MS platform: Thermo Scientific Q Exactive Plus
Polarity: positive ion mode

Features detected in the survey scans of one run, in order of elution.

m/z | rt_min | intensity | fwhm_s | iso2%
329.1836 | 10.55 | 1.2e6 | 4 | -
635.3776 | 10.55 | 7.3e5 | 3 | -
613.3958 | 10.55 | 5.5e5 | 2 | -
718.4408 | 10.55 | 5.5e5 | 5 | -
557.8521 | 10.56 | 3.2e6 | 3 | -
549.3384 | 10.56 | 3.2e6 | 3 | -
553.5949 | 10.56 | 2.9e6 | 3 | -
557.6011 | 10.56 | 2.9e6 | 3 | -
549.0876 | 10.56 | 2.8e6 | 3 | -
553.3440 | 10.56 | 2.6e6 | 3 | -
544.8309 | 10.56 | 2.4e6 | 3 | -
545.0818 | 10.56 | 2.3e6 | 3 | -
543.5900 | 10.56 | 2.3e6 | 6 | -
562.6099 | 10.56 | 2.0e6 | 3 | -
558.3537 | 10.56 | 9.2e5 | 4 | -
535.0771 | 10.56 | 9.1e5 | 4 | 35
530.5700 | 10.56 | 8.4e5 | 5 | -
539.3338 | 10.56 | 8.4e5 | 5 | -
530.8206 | 10.56 | 8.2e5 | 4 | -
743.1319 | 10.56 | 7.7e5 | 3 | -
534.8263 | 10.56 | 7.6e5 | 6 | -
554.0969 | 10.56 | 7.4e5 | 4 | -
526.5638 | 10.56 | 7.0e5 | 4 | -
526.3136 | 10.56 | 6.5e5 | 5 | -
545.5837 | 10.56 | 6.5e5 | 3 | -
544.0917 | 10.56 | 5.7e5 | 6 | -
524.8204 | 10.56 | 4.9e5 | 6 | -
389.2688 | 10.57 | 3.2e6 | 4 | -
475.2329 | 10.57 | 4.3e5 | 4 | -
576.6933 | 10.59 | 1.3e6 | 5 | -
424.3059 | 10.59 | 9.5e5 | 4 | -
506.2784 | 10.59 | 8.6e5 | 4 | -
541.8277 | 10.59 | 7.0e5 | 4 | -
570.6835 | 10.59 | 6.6e5 | 4 | -
565.0082 | 10.59 | 5.2e5 | 4 | -
213.1486 | 10.59 | 4.8e5 | 12 | -
551.6675 | 10.59 | 4.7e5 | 7 | -
535.8273 | 10.59 | 4.6e5 | 6 | -
429.2614 | 10.59 | 3.9e5 | 4 | -
353.2477 | 10.59 | 3.9e5 | 4 | -
453.2307 | 10.59 | 3.8e5 | 4 | -
568.8584 | 10.60 | 2.7e6 | 3 | -
564.6016 | 10.60 | 2.7e6 | 3 | -
556.0884 | 10.60 | 2.6e6 | 3 | -
568.6076 | 10.60 | 2.5e6 | 4 | -
564.3507 | 10.60 | 2.4e6 | 3 | -
560.3454 | 10.60 | 2.4e6 | 4 | -
560.0943 | 10.60 | 2.3e6 | 3 | -
555.8375 | 10.60 | 2.1e6 | 3 | -
573.6163 | 10.60 | 2.0e6 | 4 | -
554.5970 | 10.60 | 1.9e6 | 6 | -
510.7829 | 10.60 | 9.5e5 | 5 | -
556.5902 | 10.60 | 8.3e5 | 3 | -
565.1032 | 10.60 | 8.3e5 | 3 | -
537.5703 | 10.60 | 8.2e5 | 4 | -
546.0835 | 10.60 | 8.0e5 | 6 | -
550.3372 | 10.60 | 7.8e5 | 8 | -
548.2989 | 10.60 | 7.5e5 | 8 | -
541.5765 | 10.60 | 7.5e5 | 4 | -
537.3230 | 10.60 | 5.8e5 | 9 | -
757.8072 | 10.60 | 4.5e5 | 5 | -
292.1579 | 10.60 | 4.4e5 | 7 | -
568.3090 | 10.61 | 9.1e5 | 5 | -
576.8224 | 10.63 | 1.6e6 | 4 | -
547.0843 | 10.63 | 5.9e5 | 6 | -
464.2850 | 10.63 | 4.0e5 | 4 | -
565.6033 | 10.64 | 2.4e6 | 6 | -
579.8648 | 10.64 | 2.2e6 | 4 | -
575.6082 | 10.64 | 2.1e6 | 4 | -
565.3530 | 10.64 | 2.1e6 | 6 | -
579.6140 | 10.64 | 2.0e6 | 4 | -
584.6227 | 10.64 | 2.0e6 | 3 | -
571.3515 | 10.64 | 2.0e6 | 5 | -
566.8440 | 10.64 | 1.8e6 | 4 | -
575.3576 | 10.64 | 1.7e6 | 4 | -
571.1008 | 10.64 | 1.7e6 | 4 | -
567.0948 | 10.64 | 1.7e6 | 4 | -
591.0341 | 10.64 | 1.3e6 | 4 | -
561.0963 | 10.64 | 7.5e5 | 6 | -
561.3476 | 10.64 | 7.3e5 | 6 | -
552.8338 | 10.64 | 6.7e5 | 5 | -
580.3680 | 10.64 | 6.6e5 | 3 | -
566.1050 | 10.64 | 6.3e5 | 5 | -
557.0903 | 10.64 | 6.3e5 | 5 | -
552.5831 | 10.64 | 5.8e5 | 6 | -
772.4822 | 10.64 | 5.7e5 | 3 | -
567.5968 | 10.64 | 5.6e5 | 4 | -
571.8528 | 10.64 | 5.5e5 | 4 | -
546.8330 | 10.64 | 4.8e5 | 5 | -
585.3588 | 10.65 | 6.8e5 | 4 | -
548.5767 | 10.65 | 6.3e5 | 5 | -
548.3267 | 10.65 | 5.3e5 | 6 | -
579.6831 | 10.65 | 4.9e5 | 5 | -
570.3122 | 10.67 | 7.4e5 | 8 | -
558.0912 | 10.67 | 4.5e5 | 6 | -
590.8715 | 10.68 | 2.5e6 | 3 | -
582.3582 | 10.68 | 2.4e6 | 3 | -
578.1018 | 10.68 | 2.1e6 | 3 | -
590.6208 | 10.68 | 2.1e6 | 3 | -
586.6148 | 10.68 | 2.0e6 | 4 | -
586.3637 | 10.68 | 1.9e6 | 3 | -
576.6099 | 10.68 | 1.8e6 | 6 | -
595.6295 | 10.68 | 1.8e6 | 4 | -
582.1076 | 10.68 | 1.7e6 | 4 | -
576.3591 | 10.68 | 1.7e6 | 10 | -
577.8505 | 10.68 | 1.5e6 | 4 | -
541.8106 | 10.68 | 9.0e5 | 5 | -
572.3536 | 10.68 | 8.8e5 | 5 | -
195.1381 | 10.68 | 8.8e5 | 11 | -
532.7959 | 10.68 | 8.1e5 | 5 | -
567.8467 | 10.68 | 7.5e5 | 5 | -
563.5898 | 10.68 | 7.4e5 | 5 | -
568.0969 | 10.68 | 6.8e5 | 5 | -
578.6038 | 10.68 | 6.6e5 | 3 | -
572.1029 | 10.68 | 6.5e5 | 6 | -
559.3331 | 10.68 | 6.4e5 | 6 | -
582.8597 | 10.68 | 6.4e5 | 4 | -
577.1119 | 10.68 | 6.0e5 | 6 | -
230.1754 | 10.68 | 5.9e5 | 10 | -
559.5841 | 10.68 | 5.8e5 | 5 | -
563.8410 | 10.68 | 5.7e5 | 5 | -
465.8876 | 10.68 | 4.5e5 | 4 | -
462.4820 | 10.68 | 4.3e5 | 4 | -
466.0883 | 10.68 | 4.1e5 | 3 | -
598.8353 | 10.69 | 1.6e6 | 4 | -
605.7098 | 10.69 | 1.3e6 | 4 | -
389.2172 | 10.69 | 1.2e6 | 7 | -
590.3220 | 10.69 | 9.8e5 | 4 | -
406.2437 | 10.69 | 5.3e5 | 7 | -
588.6835 | 10.69 | 4.5e5 | 4 | -
462.6828 | 10.69 | 4.3e5 | 4 | -
581.0186 | 10.69 | 4.2e5 | 5 | -
557.8405 | 10.69 | 4.1e5 | 6 | -
163.0391 | 10.71 | 2.1e6 | 6 | -
600.0341 | 10.71 | 4.4e5 | 4 | -
605.8835 | 10.72 | 3.6e6 | 4 | -
597.6214 | 10.72 | 1.7e6 | 4 | -
601.8781 | 10.72 | 1.7e6 | 4 | -
587.6165 | 10.72 | 1.6e6 | 6 | -
589.1080 | 10.72 | 1.6e6 | 4 | -
593.3647 | 10.72 | 1.6e6 | 4 | -
587.3657 | 10.72 | 1.4e6 | 6 | -
588.8569 | 10.72 | 1.3e6 | 4 | -
593.1138 | 10.72 | 1.3e6 | 4 | -
597.3705 | 10.72 | 1.2e6 | 4 | -
488.5144 | 10.72 | 7.6e5 | 3 | -
488.3137 | 10.72 | 6.6e5 | 3 | -
578.8529 | 10.72 | 6.4e5 | 6 | -
462.2335 | 10.72 | 5.9e5 | 4 | -
574.8471 | 10.72 | 5.9e5 | 5 | -
583.1094 | 10.72 | 5.8e5 | 6 | -
602.3796 | 10.72 | 5.7e5 | 4 | -
471.4879 | 10.72 | 5.6e5 | 4 | -
589.6097 | 10.72 | 5.4e5 | 4 | -
588.1182 | 10.72 | 5.3e5 | 6 | -
474.8931 | 10.72 | 5.2e5 | 4 | -
598.1226 | 10.72 | 5.1e5 | 4 | -
478.0978 | 10.72 | 4.7e5 | 2 | -
474.6928 | 10.72 | 4.5e5 | 3 | -
569.0980 | 10.72 | 4.4e5 | 6 | -
478.2987 | 10.72 | 4.4e5 | 3 | -
481.5034 | 10.72 | 4.0e5 | 4 | -
601.6269 | 10.73 | 1.4e6 | 4 | -
407.2793 | 10.73 | 1.3e6 | 4 | -
574.5967 | 10.73 | 5.7e5 | 5 | -
583.3602 | 10.73 | 5.5e5 | 6 | -
570.3395 | 10.73 | 5.4e5 | 6 | -
579.1036 | 10.73 | 5.3e5 | 6 | -
570.5906 | 10.73 | 5.3e5 | 5 | -
471.2875 | 10.73 | 4.9e5 | 4 | -
471.6885 | 10.73 | 3.9e5 | 5 | -
620.7194 | 10.75 | 9.0e5 | 4 | -
609.3288 | 10.75 | 8.0e5 | 5 | -
563.8236 | 10.75 | 7.5e5 | 6 | -
554.8091 | 10.75 | 6.6e5 | 5 | -
592.3252 | 10.75 | 6.5e5 | 8 | -
621.0537 | 10.75 | 4.8e5 | 4 | -
614.7095 | 10.75 | 4.2e5 | 4 | -
629.3616 | 10.76 | 3.6e6 | 4 | -
617.1412 | 10.76 | 3.5e6 | 4 | -
616.8903 | 10.76 | 3.0e6 | 4 | -
497.3197 | 10.76 | 1.6e6 | 3 | -
598.3723 | 10.76 | 1.4e6 | 6 | -
612.8844 | 10.76 | 1.4e6 | 3 | -
608.6278 | 10.76 | 1.3e6 | 4 | -
620.8484 | 10.76 | 1.3e6 | 4 | -
497.1190 | 10.76 | 1.3e6 | 3 | -
617.6426 | 10.76 | 1.3e6 | 4 | -
604.3713 | 10.76 | 1.2e6 | 4 | -
608.3767 | 10.76 | 1.1e6 | 4 | -
497.5204 | 10.76 | 1.1e6 | 3 | -
612.6337 | 10.76 | 1.1e6 | 4 | -
600.1146 | 10.76 | 1.0e6 | 4 | -
604.1204 | 10.76 | 1.0e6 | 4 | -
599.8633 | 10.76 | 9.1e5 | 4 | -
493.9146 | 10.76 | 7.4e5 | 3 | -
612.3345 | 10.76 | 7.1e5 | 4 | -
483.6986 | 10.76 | 7.1e5 | 4 | -
490.5091 | 10.76 | 6.1e5 | 3 | -
480.2932 | 10.76 | 6.1e5 | 4 | -
